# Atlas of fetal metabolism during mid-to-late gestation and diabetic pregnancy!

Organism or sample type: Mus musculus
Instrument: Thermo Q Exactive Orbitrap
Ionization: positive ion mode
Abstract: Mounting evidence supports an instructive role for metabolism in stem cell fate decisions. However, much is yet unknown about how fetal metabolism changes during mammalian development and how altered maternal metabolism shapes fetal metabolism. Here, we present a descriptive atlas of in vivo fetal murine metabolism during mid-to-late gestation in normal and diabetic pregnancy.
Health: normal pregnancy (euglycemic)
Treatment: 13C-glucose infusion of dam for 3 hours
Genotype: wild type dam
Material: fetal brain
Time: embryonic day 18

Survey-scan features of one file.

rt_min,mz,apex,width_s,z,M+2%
8.15,104.100,8.5e4,12,-,-
8.15,144.065,7.6e4,25,-,-
8.15,177.052,6.0e4,18,-,-
8.15,179.066,5.5e4,12,-,-
8.15,298.096,5.4e4,19,-,-
8.15,102.128,4.9e4,18,-,-
8.15,148.109,4.6e4,12,-,-
8.20,184.035,1.9e5,18,-,-
8.20,246.079,1.4e5,37,-,-
8.20,175.993,1.1e5,15,-,-
8.20,176.077,1.0e5,18,-,-
8.20,177.100,9.8e4,19,-,-
8.20,387.189,7.2e4,19,-,-
8.20,250.092,5.5e4,19,-,-
8.20,359.147,5.1e4,25,-,-
8.20,214.010,4.5e4,15,-,-
8.20,74.024,2.4e4,12,-,-
8.25,378.068,1.9e5,12,-,-
8.25,282.278,1.5e5,174,-,-
8.25,511.095,9.9e4,16,-,-
8.25,329.148,8.5e4,19,-,-
8.25,275.051,8.2e4,15,-,-
8.25,176.041,5.8e4,19,-,-
8.25,270.100,5.6e4,12,-,-
8.25,381.078,4.6e4,12,-,-
8.25,134.003,4.0e4,12,-,-
8.25,101.071,2.5e4,232,-,-
8.30,195.002,2.0e5,19,-,-
8.30,282.117,2.0e5,19,-,-
8.30,302.062,1.4e5,22,-,-
8.30,306.057,1.4e5,16,-,-
8.30,193.057,8.7e4,16,-,-
8.30,307.061,6.5e4,12,-,-
8.30,198.012,6.4e4,16,-,-
8.30,320.073,5.9e4,12,-,-
8.30,309.067,5.0e4,12,-,-
8.30,248.052,4.9e4,12,-,-
8.30,560.077,4.1e4,12,-,-
8.30,237.195,3.5e4,547,-,-
8.30,276.083,3.4e4,19,-,-
8.30,284.052,3.2e4,16,-,-
8.30,174.087,2.2e4,44,-,-
8.35,431.071,1.2e5,19,-,-
8.35,360.149,1.1e5,40,-,-
8.35,310.112,8.7e4,22,-,-
8.35,359.095,8.1e4,19,-,-
8.35,308.064,6.9e4,16,-,-
8.35,212.178,5.9e4,19,-,-
8.35,112.051,5.3e4,19,-,-
8.35,164.055,3.7e4,22,-,-
8.35,140.010,3.4e4,25,-,-
8.35,306.074,3.3e4,25,-,-
8.35,414.161,2.6e4,22,-,-
8.35,280.102,2.5e4,16,-,-
8.40,276.118,2.0e5,22,1,-
8.40,384.055,1.5e5,16,1,-
8.40,205.081,9.3e4,19,-,-
8.40,154.044,3.7e4,854,-,-
8.40,387.065,3.5e4,13,-,-
8.40,343.123,2.1e4,19,-,-
8.45,234.024,1.5e5,13,-,-
8.45,819.121,1.5e5,16,-,-
8.45,212.104,9.5e4,19,-,-
8.45,519.125,8.3e4,19,-,-
8.45,349.116,6.8e4,81,-,-
8.45,445.059,6.3e4,13,-,-
8.45,630.069,6.2e4,19,-,-
8.45,342.068,6.0e4,19,-,-
8.45,290.019,5.6e4,16,-,-
8.45,172.071,5.5e4,22,-,-
8.45,216.014,5.5e4,16,-,-
8.45,442.184,5.4e4,19,-,-
8.45,191.164,5.1e4,265,-,-
8.45,315.105,4.8e4,13,-,-
8.45,332.155,4.0e4,16,-,-
8.45,288.118,3.9e4,28,-,-
8.45,319.124,2.6e4,22,-,-
8.45,322.036,2.6e4,19,-,-
8.45,347.166,2.2e4,22,-,-
8.45,340.026,2.0e4,19,-,-
8.45,365.205,2.0e4,41,-,-
8.45,210.060,1.9e4,13,-,-
8.51,615.152,1.5e5,16,1,-
8.51,639.070,1.4e5,13,-,-
8.51,213.039,9.6e4,16,-,-
8.51,255.063,9.5e4,19,-,-
8.51,180.086,8.5e4,22,-,-
8.51,260.052,8.0e4,19,-,-
8.51,450.017,5.9e4,16,-,-
8.51,138.055,4.3e4,22,-,-
8.51,422.034,4.0e4,16,-,-
8.51,614.106,3.9e4,16,-,-
8.51,195.016,3.0e4,16,-,-
8.51,405.008,2.6e4,13,-,-
8.51,180.044,2.1e4,35,-,-
8.51,168.065,1.8e4,19,-,-
8.56,749.105,1.9e5,19,1,-
8.56,212.060,1.3e5,50,-,-
8.56,257.041,3.4e4,13,-,-
8.56,148.033,2.8e4,25,-,-
8.56,171.005,2.7e4,16,-,-
8.56,290.268,1.4e4,120,-,-
8.61,494.079,1.6e5,12,-,-
8.61,142.006,1.2e5,28,-,-
8.61,262.102,1.0e5,38,-,-
8.61,141.980,9.0e4,16,-,-
8.61,890.123,8.7e4,16,-,-
8.61,491.031,8.2e4,19,1,-
8.61,635.098,8.2e4,12,-,-
8.61,146.027,7.4e4,28,-,-
8.66,241.048,2.0e5,19,-,-
8.66,142.019,1.9e5,19,-,-
8.66,710.072,1.7e5,19,1,-
8.66,142.031,1.6e5,25,-,-
8.66,142.033,8.9e4,22,-,-
8.66,851.091,8.1e4,19,1,-
8.66,175.082,6.1e4,22,-,-
8.66,156.128,4.9e4,47,-,-
8.66,156.054,4.6e4,53,-,-
8.66,422.223,4.5e4,19,-,-
8.66,156.069,4.4e4,31,-,-
8.66,382.066,3.5e4,16,-,-
8.66,156.082,3.4e4,56,-,-
8.66,245.041,3.4e4,12,-,-
8.66,205.022,2.9e4,16,-,-
8.66,382.133,2.6e4,22,-,-
8.66,284.079,2.3e4,19,-,-
8.66,166.086,2.2e4,116,-,-
8.66,468.242,2.0e4,136,-,-
8.72,235.092,1.2e5,31,-,-
8.72,143.023,9.9e4,28,-,-
8.72,156.083,5.4e4,43,-,-
8.72,449.108,4.6e4,28,-,-
8.72,849.105,3.7e4,9,-,-
8.72,778.594,3.7e4,12,-,-
8.72,992.108,3.2e4,16,-,-
8.72,246.048,3.0e4,19,-,-
8.72,245.089,2.7e4,19,-,-
8.72,284.041,2.3e4,19,-,-
8.72,282.991,2.3e4,16,-,-
8.72,648.565,1.8e4,12,-,-
8.72,289.161,1.5e4,16,-,-
8.72,270.147,1.4e4,16,-,-
8.77,847.119,2.0e5,12,1,-
8.77,142.021,2.0e5,22,-,-
8.77,142.043,1.8e5,19,-,-
8.77,141.982,1.8e5,22,-,-
8.77,142.020,1.8e5,22,-,-
8.77,142.072,1.6e5,28,-,-
8.77,776.609,1.3e5,12,-,-
8.77,635.591,1.1e5,12,-,-
8.77,142.049,1.0e5,16,-,-
8.77,988.138,9.8e4,12,-,-
8.77,220.003,9.6e4,40,-,-
8.77,917.629,8.3e4,12,-,-
8.77,319.160,8.2e4,19,-,-
8.77,157.073,7.7e4,47,-,-
8.77,717.090,7.5e4,12,-,-
8.77,494.131,6.8e4,22,-,-
8.77,646.581,6.6e4,12,-,-
8.77,576.073,5.8e4,12,-,-
8.77,142.017,5.8e4,19,-,-
8.77,343.011,5.1e4,28,-,-
8.77,146.165,4.9e4,19,-,-
8.77,719.076,3.7e4,12,-,-
8.77,217.081,3.1e4,25,-,-
8.77,636.093,3.1e4,12,-,-
8.77,777.112,3.0e4,12,-,-
8.77,142.040,2.9e4,25,-,-
8.77,312.130,2.7e4,19,-,-
8.77,191.138,2.2e4,16,-,-
8.77,262.025,2.2e4,16,-,-
8.77,718.073,2.2e4,12,-,-
8.77,708.085,2.0e4,12,-,-
8.77,263.106,1.8e4,34,-,-
8.77,462.009,1.3e4,16,-,-
8.82,142.045,1.9e5,28,-,-
8.82,446.045,1.2e5,25,-,-
8.82,142.037,9.2e4,19,-,-
8.82,212.115,7.4e4,28,-,-
8.82,587.066,6.2e4,16,-,-
8.82,232.140,5.8e4,19,-,-
8.82,304.160,5.7e4,16,-,-
8.82,290.145,5.2e4,19,-,-
8.82,466.019,5.0e4,19,-,-
8.82,142.012,4.8e4,19,-,-
8.82,728.081,3.8e4,12,-,-
8.82,327.007,3.5e4,191,-,-
8.82,204.134,2.5e4,16,-,-
8.82,446.032,1.9e4,16,-,-
8.82,117.070,1.5e4,13,-,-
8.87,305.026,1.7e5,28,-,-
8.87,233.149,1.1e5,16,-,-
8.87,519.177,9.4e4,50,1,-
8.87,250.050,6.8e4,34,-,-
8.87,349.053,6.7e4,25,-,-
8.87,212.071,6.7e4,16,-,-
8.87,142.014,5.8e4,25,-,-
8.87,219.133,5.6e4,19,-,-
8.87,156.025,5.2e4,40,-,-
8.87,205.034,5.0e4,50,-,-
8.87,409.120,3.8e4,16,-,-
8.87,179.982,2.5e4,40,-,-
8.87,189.113,2.0e4,35,-,-
8.87,282.920,2.0e4,19,-,-
8.87,137.045,2.0e4,13,-,-
8.87,74.097,1.5e4,25,-,-
8.87,394.188,1.3e4,63,-,-
8.93,663.058,1.4e5,13,-,-
8.93,335.072,1.2e5,22,-,-
8.93,247.139,6.5e4,19,-,-
8.93,262.138,5.0e4,22,-,-
8.93,364.092,4.2e4,16,-,-
8.93,156.099,4.1e4,25,-,-
8.93,188.175,4.0e4,129,-,-
8.93,146.980,4.0e4,282,-,-
8.93,122.081,3.0e4,270,-,-
8.93,305.108,2.8e4,22,-,-
8.93,433.191,2.2e4,16,-,-
8.93,490.072,1.9e4,19,-,-
8.93,559.156,1.9e4,19,-,-
8.93,134.027,1.3e4,13,-,-
8.98,149.083,1.5e5,37,-,-
8.98,212.131,1.1e5,19,-,-
8.98,221.076,1.1e5,28,-,-
8.98,522.201,8.6e4,28,1,-
8.98,248.087,8.4e4,22,-,-
8.98,271.104,7.6e4,37,-,-
8.98,184.140,5.9e4,44,-,-
8.98,522.039,5.3e4,13,-,-
8.98,422.977,4.6e4,15,-,-
8.98,88.112,4.3e4,22,-,-
8.98,545.985,3.9e4,13,-,-
8.98,156.056,3.7e4,31,-,-
8.98,465.076,3.7e4,16,-,-
8.98,476.091,3.6e4,19,-,-
8.98,380.157,3.1e4,31,-,-
8.98,168.068,3.0e4,142,-,-
8.98,233.058,2.1e4,28,-,-
8.98,148.096,1.7e4,25,-,-
8.98,104.059,1.4e4,47,-,-
9.03,212.104,1.3e5,68,-,-
9.03,194.117,1.1e5,402,-,-
9.03,233.112,1.0e5,19,-,-
9.03,133.060,7.2e4,31,-,-
9.03,639.122,5.9e4,22,-,-
9.03,543.073,5.6e4,15,-,-
9.03,729.103,5.3e4,15,-,-
9.03,158.081,4.9e4,133,-,-
9.03,184.085,3.9e4,53,-,-
9.03,308.105,3.8e4,21,-,-
9.03,301.069,2.9e4,25,-,-
9.03,308.034,2.9e4,43,-,-
9.03,209.059,2.6e4,37,-,-
9.03,329.155,2.3e4,22,-,-
9.03,706.367,2.3e4,40,-,-
9.03,182.081,2.3e4,63,-,-
9.03,308.066,1.7e4,34,-,-
9.03,89.071,1.6e4,59,-,-
9.03,191.127,1.6e4,194,-,-
9.03,224.127,1.5e4,22,-,-
9.03,150.076,1.4e4,47,-,-
9.08,212.086,1.9e5,157,-,-
9.08,205.081,1.9e5,18,-,-
9.08,212.013,1.5e5,34,-,-
9.08,212.058,1.4e5,15,-,-
9.08,389.130,1.2e5,21,-,-
9.08,212.178,9.7e4,37,-,-
9.08,348.069,6.6e4,56,-,-
9.08,202.976,5.8e4,15,-,-
9.08,106.050,5.7e4,28,-,-
9.08,618.197,5.7e4,47,-,-
9.08,203.042,5.2e4,21,-,-
9.08,299.969,4.7e4,21,-,-
9.08,112.050,4.4e4,19,-,-
9.08,212.111,4.2e4,59,-,-
9.08,179.048,3.8e4,31,-,-
9.08,142.086,3.1e4,346,-,-
9.08,646.193,3.0e4,16,-,-
9.08,260.043,2.5e4,12,-,-
9.08,293.170,2.4e4,19,-,-
9.08,285.092,2.4e4,28,-,-
9.08,76.021,2.2e4,25,-,-
9.08,306.074,1.8e4,12,-,-
9.08,77.022,1.7e4,25,-,-
9.08,104.043,1.6e4,59,-,-
9.08,405.198,1.5e4,28,-,-
9.13,402.055,2.0e5,18,1,20
9.13,285.120,1.7e5,21,-,-
9.13,213.094,1.2e5,72,-,-
9.13,151.070,7.5e4,34,-,-
9.13,617.821,6.0e4,15,2,-
9.13,184.098,5.5e4,15,-,-
9.13,562.153,5.5e4,18,-,-
9.13,228.122,5.3e4,85,-,-
9.13,386.145,4.8e4,15,-,-
9.13,545.043,4.8e4,15,-,-
9.13,330.073,4.3e4,34,-,-
9.13,279.685,4.2e4,25,-,-
9.13,132.102,4.2e4,135,-,-
9.13,686.060,4.1e4,15,-,-
9.13,457.924,4.0e4,21,-,-
9.13,333.085,4.0e4,40,-,-
9.13,216.062,3.9e4,28,-,-
9.13,408.074,3.8e4,15,-,-
9.13,247.047,3.6e4,18,-,-
9.13,249.045,3.5e4,21,-,-
9.13,181.070,3.5e4,15,-,-
9.13,391.100,3.3e4,12,-,-
9.13,379.935,3.2e4,21,-,-
9.13,261.984,3.0e4,21,-,-
9.13,136.051,2.7e4,15,-,-
9.13,157.097,2.7e4,126,-,-
9.13,84.044,2.5e4,25,-,-
9.13,152.070,2.4e4,28,-,-
9.13,207.005,2.2e4,12,-,-
9.13,276.073,1.9e4,22,-,-
9.13,170.128,1.5e4,34,-,-
9.18,109.076,1.8e5,28,-,-
9.18,243.026,1.6e5,53,1,16
9.18,282.099,7.0e4,28,-,-
9.18,469.048,4.2e4,15,-,-
9.18,198.076,4.1e4,15,-,-
9.18,414.883,3.6e4,19,-,-
9.18,196.080,3.1e4,170,-,-
9.18,176.961,3.1e4,25,-,-
9.18,284.082,2.8e4,19,-,-
9.18,304.058,2.7e4,15,-,-
9.18,433.068,2.7e4,12,-,-
9.18,405.064,2.7e4,18,-,-
9.18,280.069,2.6e4,21,-,-
9.18,256.927,2.5e4,22,-,-
9.18,190.070,2.5e4,18,-,-
9.18,434.072,2.5e4,12,-,-
9.18,281.072,2.4e4,21,-,-
9.18,617.695,2.2e4,47,-,-
9.18,618.447,1.9e4,40,-,-
9.18,278.909,1.6e4,19,-,-
9.18,354.284,1.2e4,53,-,-
9.23,283.018,1.5e5,22,1,16
9.23,212.136,7.9e4,53,-,-
9.23,267.056,7.5e4,19,-,-
9.23,618.072,7.5e4,25,-,-
9.23,617.947,7.2e4,25,-,-
9.23,308.075,6.4e4,25,-,-
9.23,274.039,6.3e4,19,-,-
9.23,310.111,6.2e4,15,-,-
9.23,432.065,5.6e4,15,-,-
9.23,219.005,5.6e4,15,-,-
9.23,264.046,5.0e4,19,-,-
9.23,312.119,4.1e4,19,-,-
9.23,110.079,3.8e4,25,-,-
9.23,237.015,3.7e4,19,-,-
9.23,277.049,3.5e4,16,-,-
9.23,184.107,3.5e4,22,-,-
9.23,398.993,3.4e4,22,-,-
9.23,221.011,3.3e4,13,-,-
9.23,314.031,3.1e4,13,-,-
9.23,313.122,3.1e4,13,-,-
9.23,289.113,3.0e4,40,-,-
9.23,246.036,3.0e4,19,-,-
9.23,220.008,2.9e4,16,-,-
9.23,289.038,2.9e4,19,-,-
9.23,222.015,2.7e4,13,-,-
9.23,286.028,2.4e4,12,-,-
9.23,265.049,2.4e4,12,-,-
9.23,238.018,2.2e4,16,-,-
9.23,512.947,2.1e4,19,-,-
9.23,308.234,2.0e4,47,-,-
9.23,284.133,1.8e4,34,-,-
9.29,190.107,2.1e5,356,-,-
9.29,212.128,1.5e5,136,-,-
9.29,273.036,1.2e5,19,-,-
9.29,303.046,7.1e4,19,-,-
9.29,313.028,7.1e4,15,-,-
9.29,275.043,5.5e4,19,-,-
9.29,227.222,4.6e4,34,-,-
9.29,291.046,4.5e4,19,-,-
9.29,353.132,4.4e4,13,-,-
9.29,276.046,4.1e4,19,-,-
9.29,316.132,3.9e4,15,-,-
9.29,347.166,3.8e4,16,-,-
9.29,321.057,3.7e4,19,-,-
9.29,311.115,3.5e4,15,-,-
9.29,261.120,3.5e4,50,-,-
9.29,308.151,3.1e4,34,-,-
9.29,706.224,3.1e4,37,-,-
9.29,332.052,2.9e4,28,-,-
9.29,176.091,2.9e4,72,-,-
9.29,235.117,2.8e4,592,-,-
9.29,171.005,2.8e4,13,-,-
9.29,496.969,2.7e4,19,-,-
9.29,309.076,2.5e4,13,-,-
9.29,706.081,2.4e4,50,-,-
9.29,218.124,2.2e4,15,-,-
9.29,171.137,2.2e4,98,-,-
9.29,156.129,2.2e4,40,-,-
9.29,343.039,2.2e4,13,-,-
9.29,293.053,2.1e4,13,-,-
9.29,150.058,2.0e4,94,-,-
